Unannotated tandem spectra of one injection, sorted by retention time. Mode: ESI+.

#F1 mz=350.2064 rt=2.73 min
93.071; 9 | 143.093; 23 |
147.118; 9 | 156.102; 9 |
171.121; 13 | 184.137; 9 |
202.105; 22 | 212.072; 10 |
216.123; 9 | 227.179; 9 |
242.138; 10 | 243.145; 28 |
248.140; 11 | 271.202; 12 |
278.102; 9 | 289.217; 14 |
290.214; 11 | 307.227; 13 |
313.221; 10 | 320.082; 13 |
348.198; 9 | 350.208; 100

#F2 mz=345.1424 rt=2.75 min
84.082; 11 | 130.122; 15 |
133.097; 13 | 199.035; 13 |
213.163; 31 | 214.072; 14 |
231.166; 17 | 254.095; 12 |
256.737; 16 | 265.138; 11 |
270.155; 13 | 279.783; 12 |
285.138; 13 | 289.227; 12 |
305.093; 18 | 310.168; 14 |
311.093; 18 | 329.014; 13 |
334.679; 14 | 343.167; 25 |
343.205; 19 | 345.143; 100

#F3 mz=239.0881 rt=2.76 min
81.067; 3 | 120.081; 5 |
123.079; 3 | 124.076; 6 |
133.087; 11 | 136.956; 7 |
137.056; 6 | 140.006; 4 |
144.956; 5 | 151.112; 9 |
155.048; 3 | 155.976; 7 |
157.099; 10 | 167.077; 8 |
168.018; 5 | 183.009; 6 |
198.963; 5 | 239.088; 100

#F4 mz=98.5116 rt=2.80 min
87.003; 50 | 96.008; 100

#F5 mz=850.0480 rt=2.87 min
135.996; 8 | 217.117; 10 |
242.113; 7 | 244.204; 9 |
310.109; 8 | 311.192; 7 |
359.874; 7 | 456.179; 8 |
477.069; 8 | 551.513; 7 |
554.283; 7 | 568.111; 10 |
665.054; 7 | 671.978; 8 |
675.986; 28 | 677.247; 7 |
700.380; 8 | 712.232; 8 |
804.519; 9 | 807.999; 100 |
809.005; 13 | 812.242; 8

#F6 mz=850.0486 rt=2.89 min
86.095; 7 | 218.109; 7 |
225.003; 8 | 241.932; 9 |
297.132; 7 | 326.242; 7 |
374.073; 8 | 413.113; 8 |
432.180; 8 | 531.066; 8 |
547.173; 8 | 585.166; 10 |
598.207; 7 | 633.639; 9 |
634.737; 7 | 658.993; 8 |
675.987; 9 | 808.002; 100 |
809.004; 9 | 831.353; 12 |
843.390; 7 | 850.052; 25

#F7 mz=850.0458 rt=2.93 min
214.075; 7 | 255.067; 9 |
317.939; 7 | 358.157; 10 |
366.065; 7 | 385.168; 9 |
422.940; 8 | 431.954; 10 |
468.182; 7 | 501.164; 7 |
539.737; 7 | 563.970; 14 |
576.205; 10 | 597.233; 9 |
616.143; 7 | 675.975; 29 |
689.095; 10 | 808.000; 100 |
808.670; 8 | 809.009; 11 |
844.839; 12 | 850.054; 37

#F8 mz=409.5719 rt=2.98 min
86.095; 83 | 105.035; 34 |
110.070; 32 | 111.047; 32 |
120.082; 100 | 135.068; 31 |
136.075; 38 | 151.040; 38 |
152.983; 27 | 171.114; 35 |
206.053; 34 | 209.103; 35 |
217.128; 35 | 235.118; 29 |
251.149; 28 | 273.130; 28 |
294.976; 26 | 322.188; 42 |
323.196; 35 | 340.197; 27 |
345.005; 32 | 345.199; 35

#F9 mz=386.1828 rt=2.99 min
105.035; 7 | 181.092; 8 |
182.050; 54 | 186.072; 7 |
194.047; 27 | 208.092; 15 |
220.068; 11 | 234.081; 8 |
239.169; 8 | 241.115; 8 |
242.094; 9 | 243.140; 9 |
276.127; 13 | 290.139; 11 |
297.073; 7 | 332.158; 14 |
351.979; 8 | 366.171; 8 |
368.179; 11 | 369.098; 13 |
376.215; 13 | 386.183; 100

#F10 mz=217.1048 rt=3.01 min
113.096; 11 | 116.985; 10 |
132.958; 11 | 137.103; 9 |
150.966; 17 | 151.820; 5 |
151.990; 5 | 152.101; 4 |
153.068; 10 | 155.066; 8 |
155.970; 16 | 173.035; 11 |
173.984; 6 | 217.103; 100

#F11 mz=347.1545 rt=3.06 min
90.006; 12 | 135.053; 13 |
145.058; 12 | 168.088; 12 |
191.114; 12 | 195.172; 15 |
202.116; 20 | 212.108; 19 |
215.144; 16 | 232.141; 12 |
242.118; 17 | 243.146; 16 |
256.228; 14 | 275.002; 11 |
281.080; 12 | 311.058; 18 |
311.086; 17 | 313.177; 12 |
328.761; 12 | 335.137; 15 |
345.107; 13 | 347.157; 100

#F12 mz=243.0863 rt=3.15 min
95.082; 7 | 111.115; 7 |
141.958; 5 | 153.067; 5 |
165.070; 7 | 172.082; 6 |
173.096; 10 | 176.022; 11 |
198.058; 6 | 200.969; 8 |
201.978; 9 | 212.069; 5 |
212.099; 7 | 214.982; 5 |
216.081; 6 | 217.078; 5 |
222.018; 6 | 222.037; 9 |
227.095; 7 | 237.124; 6 |
238.050; 6 | 243.087; 100

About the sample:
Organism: Mus musculus
Acquired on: maXis
Title: CalTech murine model autism study
Repository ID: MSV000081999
